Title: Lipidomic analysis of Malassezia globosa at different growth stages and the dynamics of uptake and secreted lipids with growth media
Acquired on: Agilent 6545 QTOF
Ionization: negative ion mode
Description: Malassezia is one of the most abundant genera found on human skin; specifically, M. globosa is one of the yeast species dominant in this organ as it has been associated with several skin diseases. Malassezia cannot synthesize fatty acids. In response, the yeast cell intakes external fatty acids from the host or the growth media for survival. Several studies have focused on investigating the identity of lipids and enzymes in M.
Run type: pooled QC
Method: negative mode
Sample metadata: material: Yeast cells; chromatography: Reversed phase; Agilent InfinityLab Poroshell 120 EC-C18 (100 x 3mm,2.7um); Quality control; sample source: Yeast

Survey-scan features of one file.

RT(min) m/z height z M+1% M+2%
21.36 313.218 1.1e3 - - -
21.36 459.315 2.9e3 - - -
21.36 565.380 2.9e3 - - -
21.36 165.041 2.7e3 1 17 -
21.36 456.303 2.5e3 - - -
21.36 446.320 2.0e3 - - -
21.36 218.053 2.0e3 - - -
21.36 1440.193 1.9e3 1 108 99
21.36 1455.334 1.7e3 - - -
21.37 232.013 1.8e3 - - -
21.37 1499.158 1.4e3 1 137 -
21.37 261.004 1.6e3 - - -
21.37 274.061 1.6e3 - - -
21.37 290.055 1.4e3 - - -
21.37 453.290 1.2e3 1 48 -
21.37 487.365 1.1e3 - - -
21.37 128.999 1.1e3 - - -
21.38 219.049 3.2e3 - - -
21.38 415.323 1.5e3 - - -
21.38 413.309 1.4e3 - - -
21.38 165.001 1.1e3 - - -
21.38 418.326 1.8e3 - - -
21.38 191.000 1.8e3 - - -
21.38 566.383 1.5e3 - - -
21.38 444.322 1.4e3 - - -
21.39 415.318 1.6e3 - - -
21.39 501.361 1.1e3 - - -
21.40 186.007 2.3e3 - - -
21.40 115.001 1.4e3 - - -
21.41 783.563 1.3e3 - - -
21.42 474.315 1.5e3 - - -
21.43 162.007 1.1e3 - - -
21.47 487.355 1.1e3 - - -
21.52 501.308 1.0e3 - - -
21.55 139.007 1.6e3 - - -
21.55 102.005 1.4e3 - - -
21.55 203.016 1.2e3 - - -
21.55 128.002 1.2e3 - - -
21.56 443.351 2.0e3 - - -
21.56 248.972 1.1e3 - - -
